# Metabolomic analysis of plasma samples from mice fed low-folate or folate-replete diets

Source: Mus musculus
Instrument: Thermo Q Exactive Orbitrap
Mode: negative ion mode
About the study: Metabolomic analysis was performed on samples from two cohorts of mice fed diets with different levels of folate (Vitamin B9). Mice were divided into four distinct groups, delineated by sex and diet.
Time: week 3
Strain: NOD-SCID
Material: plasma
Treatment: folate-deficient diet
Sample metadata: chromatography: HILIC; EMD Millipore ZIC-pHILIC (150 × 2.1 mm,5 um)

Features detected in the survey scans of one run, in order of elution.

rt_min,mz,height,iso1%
2.25,310.130,4.7e4,-
2.25,884.544,4.4e4,-
2.27,321.148,4.1e5,14
2.27,163.040,2.1e5,-
2.27,226.018,9.8e4,-
2.27,294.135,6.9e4,-
2.27,208.066,6.2e4,-
2.27,105.056,4.4e4,-
2.29,242.050,3.1e5,13
2.29,182.046,2.2e5,14
2.29,197.049,9.5e4,-
2.29,742.543,4.7e4,-
2.31,89.025,4.4e5,-
2.31,239.060,3.3e5,-
2.31,116.929,1.6e5,-
2.31,248.974,9.8e4,-
2.31,176.987,5.6e4,-
2.31,278.226,4.7e4,-
2.33,144.046,2.8e5,-
2.33,390.054,9.5e4,-
2.33,191.020,8.8e4,-
2.33,184.098,5.4e4,-
2.33,103.999,4.5e4,-
2.35,222.027,1.1e5,-
2.35,94.982,6.8e4,-
2.35,159.067,4.2e4,-
2.37,146.025,1.6e5,-
2.37,203.002,1.6e5,-
2.37,232.024,1.2e5,-
2.37,213.964,8.8e4,-
2.37,129.052,5.4e4,-
2.37,249.136,4.3e4,-
2.37,328.156,4.1e4,-
2.39,199.007,1.3e5,-
2.39,155.072,6.9e4,-
2.39,90.954,5.7e4,-
2.41,79.957,1.4e5,-
2.41,128.072,4.0e4,-
2.43,871.662,3.9e4,-
2.45,173.991,2.9e5,-
2.45,188.003,1.1e5,-
2.45,113.061,5.7e4,-
2.45,241.977,4.4e4,-
2.45,174.056,3.9e4,-
2.47,93.035,4.5e5,-
2.47,137.025,2.3e5,-
2.47,79.957,1.5e5,-
2.47,195.067,4.2e4,-
2.47,214.073,4.1e4,-
2.49,149.001,1.8e5,-
2.49,106.041,7.2e4,-
2.51,143.072,1.1e5,-
2.51,136.017,9.7e4,-
2.51,167.083,5.0e4,-
2.51,161.002,4.4e4,-
2.53,74.991,1.7e5,-
2.53,127.040,4.4e4,-
2.53,164.036,3.9e4,-
2.55,227.998,1.6e5,-
2.55,171.013,1.5e5,-
2.55,130.088,1.4e5,-
2.55,96.009,4.0e4,-
2.57,92.022,9.2e4,-
2.57,173.082,3.9e4,-
2.59,93.001,6.4e4,-
2.59,147.046,5.7e4,-
2.59,180.034,4.6e4,-
2.61,167.002,2.3e5,-
2.61,203.076,1.6e5,-
2.61,167.837,4.5e4,-
2.63,125.900,1.2e5,-
2.63,187.062,9.9e4,-
2.64,165.056,3.6e5,-
2.64,194.906,2.2e5,-
2.64,202.018,1.5e5,-
2.64,212.003,6.7e4,-
2.64,149.025,6.3e4,-
2.64,125.061,5.0e4,-
2.66,74.025,9.5e4,-
2.66,498.290,4.8e4,-
2.66,252.010,4.3e4,-
2.66,281.243,4.1e4,-
2.68,277.076,6.9e4,-
2.68,157.034,6.4e4,-
2.72,193.070,3.0e5,-
2.72,112.041,2.2e5,-
2.72,98.025,1.4e5,-
2.72,248.006,6.9e4,-
2.72,148.041,5.6e4,-
2.74,181.992,9.3e4,-
2.74,203.083,5.0e4,-
2.76,143.035,3.3e5,8
2.76,366.033,1.5e5,15
2.76,219.172,4.5e4,-
2.76,221.183,3.9e4,-
2.78,158.083,3.4e5,8
2.78,173.987,2.6e5,-
2.78,220.065,7.3e4,-
2.78,205.109,6.2e4,-
2.78,192.064,4.2e4,-
